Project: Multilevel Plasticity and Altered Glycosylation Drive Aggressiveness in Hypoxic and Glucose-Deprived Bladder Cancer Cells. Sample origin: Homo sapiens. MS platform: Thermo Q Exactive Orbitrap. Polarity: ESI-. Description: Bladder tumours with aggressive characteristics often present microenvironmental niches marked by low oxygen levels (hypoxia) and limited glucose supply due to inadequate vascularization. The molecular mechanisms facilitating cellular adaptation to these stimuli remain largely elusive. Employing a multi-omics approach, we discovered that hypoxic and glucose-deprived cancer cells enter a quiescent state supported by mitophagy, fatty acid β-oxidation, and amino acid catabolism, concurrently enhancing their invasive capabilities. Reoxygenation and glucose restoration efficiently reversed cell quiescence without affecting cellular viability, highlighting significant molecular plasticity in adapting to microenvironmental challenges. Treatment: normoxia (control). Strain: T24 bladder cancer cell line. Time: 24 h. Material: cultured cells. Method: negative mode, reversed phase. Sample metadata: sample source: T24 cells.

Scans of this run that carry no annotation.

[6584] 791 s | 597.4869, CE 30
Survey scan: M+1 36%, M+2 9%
m/z;Abundance (%)
61.987;100

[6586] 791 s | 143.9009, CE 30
m/z;Abundance (%)
79.956;100
80.995;7

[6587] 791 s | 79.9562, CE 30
m/z;Abundance (%)
79.956;100

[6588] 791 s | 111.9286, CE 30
m/z;Abundance (%)
63.961;22
68.995;100
79.956;19
95.951;8
111.929;21

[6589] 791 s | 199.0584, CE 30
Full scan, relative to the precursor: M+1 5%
m/z;Abundance (%)
61.987;100

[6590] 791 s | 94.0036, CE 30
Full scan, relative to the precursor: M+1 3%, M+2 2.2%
m/z;Abundance (%)
52.678;12
66.009;18
69.308;11
75.418;15
79.528;14
79.956;29
94.004;100

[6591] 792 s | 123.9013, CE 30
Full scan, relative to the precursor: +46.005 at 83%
m/z;Abundance (%)
65.997;6
79.956;7
94.980;17
96.019;28
96.959;8
123.901;100

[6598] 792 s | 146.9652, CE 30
m/z;Abundance (%)
61.987;100

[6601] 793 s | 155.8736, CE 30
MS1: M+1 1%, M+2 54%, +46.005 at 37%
m/z;Abundance (%)
57.974;100
66.008;5
77.005;19
79.956;8
80.964;32
85.003;38
93.001;5
108.990;5
113.925;13
155.874;83

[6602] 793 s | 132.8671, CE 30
m/z;Abundance (%)
68.995;66
77.013;4
78.008;3
90.009;5
106.004;3
112.985;23
115.003;6
115.920;44
132.867;100

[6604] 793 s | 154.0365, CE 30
m/z;Abundance (%)
66.009;7
85.003;63
87.999;95
96.959;9
102.030;5
103.995;6
127.025;100

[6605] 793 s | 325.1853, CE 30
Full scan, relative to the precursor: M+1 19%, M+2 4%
m/z;Abundance (%)
54.054;4
60.012;5
61.987;7
165.017;8
183.012;12
237.235;6
264.991;6
267.851;6
288.135;6
315.030;7
325.186;100

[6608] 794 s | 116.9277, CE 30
m/z;Abundance (%)
66.009;20
90.008;4
99.925;25
100.925;3
116.928;100

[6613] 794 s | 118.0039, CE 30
m/z;Abundance (%)
66.009;100
100.925;6
118.004;14

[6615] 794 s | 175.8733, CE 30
m/z;Abundance (%)
95.916;100

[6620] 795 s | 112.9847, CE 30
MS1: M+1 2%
m/z;Abundance (%)
68.995;100
95.951;6

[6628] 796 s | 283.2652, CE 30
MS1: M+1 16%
m/z;Abundance (%)
165.023;15
166.148;6
185.917;7
231.969;8
283.266;100

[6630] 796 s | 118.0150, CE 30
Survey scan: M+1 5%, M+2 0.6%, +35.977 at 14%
m/z;Abundance (%)
66.009;100
100.925;4
118.015;73

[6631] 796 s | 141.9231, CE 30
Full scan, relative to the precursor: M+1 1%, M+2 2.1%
m/z;Abundance (%)
99.925;100
100.925;6
109.933;10
141.923;6

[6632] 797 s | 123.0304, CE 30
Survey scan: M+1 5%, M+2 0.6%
m/z;Abundance (%)
64.006;5
65.997;5
79.956;7
94.980;7
96.019;100

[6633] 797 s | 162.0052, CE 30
m/z;Abundance (%)
61.987;18
66.009;51
115.920;100
116.920;10
118.015;86
118.992;7
125.899;7

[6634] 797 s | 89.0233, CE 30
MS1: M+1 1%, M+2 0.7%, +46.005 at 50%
m/z;Abundance (%)
52.732;5
59.784;5
63.253;4
63.808;6
65.586;5
66.317;5
66.492;4
70.173;5
89.023;100

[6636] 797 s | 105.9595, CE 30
m/z;Abundance (%)
60.946;3
65.013;13
105.960;100

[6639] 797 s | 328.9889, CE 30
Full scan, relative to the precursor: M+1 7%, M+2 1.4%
m/z;Abundance (%)
144.991;100
165.025;21
165.075;14
181.777;13
260.141;13

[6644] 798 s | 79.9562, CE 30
m/z;Abundance (%)
79.956;100

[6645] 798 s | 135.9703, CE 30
m/z;Abundance (%)
65.013;7
66.009;7
80.964;5
93.020;6
109.941;100
135.970;23

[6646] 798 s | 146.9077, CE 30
m/z;Abundance (%)
61.987;100

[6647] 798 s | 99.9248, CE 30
m/z;Abundance (%)
57.957;1
58.800;1
63.465;1
80.254;2
99.925;100

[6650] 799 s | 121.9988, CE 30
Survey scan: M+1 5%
m/z;Abundance (%)
61.987;64
79.956;7
94.980;10
96.019;100

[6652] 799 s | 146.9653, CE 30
m/z;Abundance (%)
61.987;100

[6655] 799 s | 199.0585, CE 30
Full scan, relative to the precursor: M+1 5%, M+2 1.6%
m/z;Abundance (%)
61.987;100

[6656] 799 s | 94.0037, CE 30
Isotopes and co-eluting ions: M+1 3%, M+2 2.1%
m/z;Abundance (%)
66.009;26
69.901;13
70.059;16
70.923;13
79.956;22
94.004;100

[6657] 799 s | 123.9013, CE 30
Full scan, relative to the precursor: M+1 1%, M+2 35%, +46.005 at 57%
m/z;Abundance (%)
65.997;6
73.902;4
75.028;4
78.072;4
79.956;9
94.980;10
96.019;37
96.959;18
112.071;4
123.901;100

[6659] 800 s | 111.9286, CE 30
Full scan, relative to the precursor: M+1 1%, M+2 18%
m/z;Abundance (%)
63.961;7
68.995;100
79.956;10
95.951;6
111.929;8

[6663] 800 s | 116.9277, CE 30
m/z;Abundance (%)
66.009;16
90.009;3
99.925;25
100.925;2
116.928;100

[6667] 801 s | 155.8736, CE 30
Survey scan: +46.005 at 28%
m/z;Abundance (%)
57.974;100
66.009;5
77.005;20
80.964;28
85.003;33
93.000;12
108.990;6
113.925;5
155.874;90

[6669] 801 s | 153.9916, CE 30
m/z;Abundance (%)
66.008;5
85.003;57
87.999;76
127.025;100
153.992;77

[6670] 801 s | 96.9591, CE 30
m/z;Abundance (%)
58.665;1
76.282;1
76.513;1
79.956;5
96.959;100

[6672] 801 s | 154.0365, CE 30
m/z;Abundance (%)
66.009;6
68.995;4
85.003;70
87.999;100
96.959;4
97.880;4
103.994;5
127.025;88

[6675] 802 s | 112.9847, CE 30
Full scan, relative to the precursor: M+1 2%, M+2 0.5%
m/z;Abundance (%)
68.995;100
95.951;6

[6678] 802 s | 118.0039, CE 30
m/z;Abundance (%)
66.009;100
100.925;7
118.004;15

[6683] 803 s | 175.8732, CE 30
m/z;Abundance (%)
79.956;5
95.916;100

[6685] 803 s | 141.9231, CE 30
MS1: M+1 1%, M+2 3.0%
m/z;Abundance (%)
99.925;100
100.925;8
109.933;11
141.923;7

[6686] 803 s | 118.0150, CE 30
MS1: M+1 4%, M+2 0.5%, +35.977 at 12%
m/z;Abundance (%)
66.009;100
100.925;7
118.015;68

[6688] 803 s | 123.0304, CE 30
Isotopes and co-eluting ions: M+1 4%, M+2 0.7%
m/z;Abundance (%)
65.998;5
79.956;19
94.980;6
96.019;100
123.030;4

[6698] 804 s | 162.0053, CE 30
m/z;Abundance (%)
61.987;17
66.009;49
115.920;100
116.920;9
118.015;71
118.992;7

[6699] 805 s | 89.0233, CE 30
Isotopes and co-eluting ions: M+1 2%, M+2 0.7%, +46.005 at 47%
m/z;Abundance (%)
56.176;5
61.814;6
80.248;6
89.023;100

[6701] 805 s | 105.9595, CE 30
m/z;Abundance (%)
62.175;3
65.013;14
78.566;3
92.627;16
102.239;3
105.960;100

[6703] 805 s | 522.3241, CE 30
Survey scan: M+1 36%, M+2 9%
m/z;Abundance (%)
61.987;100
122.132;4
165.013;5
165.032;8
304.302;4
478.398;6

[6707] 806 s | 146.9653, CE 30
m/z;Abundance (%)
61.987;100

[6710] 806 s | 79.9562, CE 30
m/z;Abundance (%)
79.956;100

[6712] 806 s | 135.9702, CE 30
m/z;Abundance (%)
65.013;10
66.009;8
80.964;5
87.999;5
93.020;12
109.941;100
135.970;30

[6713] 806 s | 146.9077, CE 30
m/z;Abundance (%)
61.987;100

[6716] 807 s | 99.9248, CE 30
m/z;Abundance (%)
63.225;1
64.370;1
67.078;1
99.925;100

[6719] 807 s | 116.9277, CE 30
m/z;Abundance (%)
66.009;19
90.009;4
99.925;24
100.925;2
116.928;100

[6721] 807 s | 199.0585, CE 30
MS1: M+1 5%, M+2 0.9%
m/z;Abundance (%)
61.987;100

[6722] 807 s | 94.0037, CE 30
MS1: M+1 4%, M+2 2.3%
m/z;Abundance (%)
66.008;21
67.001;19
75.988;16
79.956;26
94.004;100

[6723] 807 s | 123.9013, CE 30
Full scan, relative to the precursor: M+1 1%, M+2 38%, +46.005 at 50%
m/z;Abundance (%)
61.058;3
65.997;5
69.948;3
79.956;5
94.980;19
96.019;23
96.959;19
123.901;100

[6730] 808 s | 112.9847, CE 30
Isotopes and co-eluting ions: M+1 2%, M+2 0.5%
m/z;Abundance (%)
68.995;100
95.951;6

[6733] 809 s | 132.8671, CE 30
m/z;Abundance (%)
68.995;57
84.025;3
90.009;4
106.004;5
112.985;21
115.002;4
115.920;28
132.867;100

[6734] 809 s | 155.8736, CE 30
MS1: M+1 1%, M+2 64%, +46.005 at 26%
m/z;Abundance (%)
57.974;100
77.005;21
79.956;4
80.964;35
85.003;44
93.000;7
96.959;7
108.990;7
113.925;15
155.874;92

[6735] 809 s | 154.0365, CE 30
m/z;Abundance (%)
66.009;7
85.003;89
87.999;98
96.959;12
103.995;5
127.025;100
145.099;5
154.037;8

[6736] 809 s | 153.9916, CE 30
m/z;Abundance (%)
85.003;62
87.999;78
96.959;8
127.025;100
153.992;86
